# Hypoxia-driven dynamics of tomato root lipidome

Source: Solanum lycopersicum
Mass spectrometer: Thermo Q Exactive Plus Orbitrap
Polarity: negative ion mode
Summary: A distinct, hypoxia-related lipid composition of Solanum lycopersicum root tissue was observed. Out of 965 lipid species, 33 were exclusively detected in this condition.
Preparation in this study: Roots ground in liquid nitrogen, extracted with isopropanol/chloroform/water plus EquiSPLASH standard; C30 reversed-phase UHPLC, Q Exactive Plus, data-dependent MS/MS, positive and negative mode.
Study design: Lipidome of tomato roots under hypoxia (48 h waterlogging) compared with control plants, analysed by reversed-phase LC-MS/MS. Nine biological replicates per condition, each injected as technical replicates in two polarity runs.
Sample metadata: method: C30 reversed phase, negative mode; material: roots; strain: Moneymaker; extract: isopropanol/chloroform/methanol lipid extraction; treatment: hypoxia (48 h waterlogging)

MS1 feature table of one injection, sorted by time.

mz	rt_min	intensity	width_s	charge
190.9278	0.06	4.7e6	7	-
134.8642	0.06	2.7e6	7	-
132.8667	0.06	2.6e6	7	-
146.9376	0.06	1.2e6	7	-
180.9727	0.06	9.2e5	10	-
197.8074	0.31	6.4e5	8	-
212.9104	0.42	9.6e5	41	-
112.9843	0.43	8.1e6	9	-
197.8074	0.46	1.3e6	6	-
195.8103	0.46	1.0e6	6	-
205.8392	0.46	7.4e5	6	-
207.8363	0.48	6.8e5	6	-
144.9223	0.54	8.8e6	26	-
145.9302	0.70	8.4e5	41	-
116.9197	0.77	1.8e6	41	-
118.9229	0.77	1.2e6	41	-
117.9274	0.77	9.1e5	42	-
113.9250	0.77	8.0e5	10	-
193.9261	0.80	3.1e6	18	1
192.9282	0.80	2.0e6	18	1
189.9205	0.80	1.4e6	42	-
173.9254	0.80	1.0e6	44	1
149.9358	0.80	1.0e6	19	1
115.9194	0.81	1.6e7	41	-
144.9223	0.81	1.2e7	17	1
116.9272	0.81	8.1e6	42	-
132.9223	0.81	4.9e6	41	-
100.9322	0.81	2.8e6	41	-
145.9226	0.81	1.3e6	41	-
134.8935	0.82	4.2e6	5	-
136.8905	0.82	1.3e6	5	-
163.8964	0.82	8.1e5	3	-
269.0437	0.88	2.0e7	11	1
241.0120	0.88	1.6e7	10	1
102.9555	0.88	5.4e6	8	-
208.9855	0.88	4.3e6	11	1
173.0084	0.88	3.2e6	14	1
180.9724	0.88	3.0e6	10	1
118.9295	0.88	2.5e6	10	-
205.0350	0.88	2.0e6	13	-
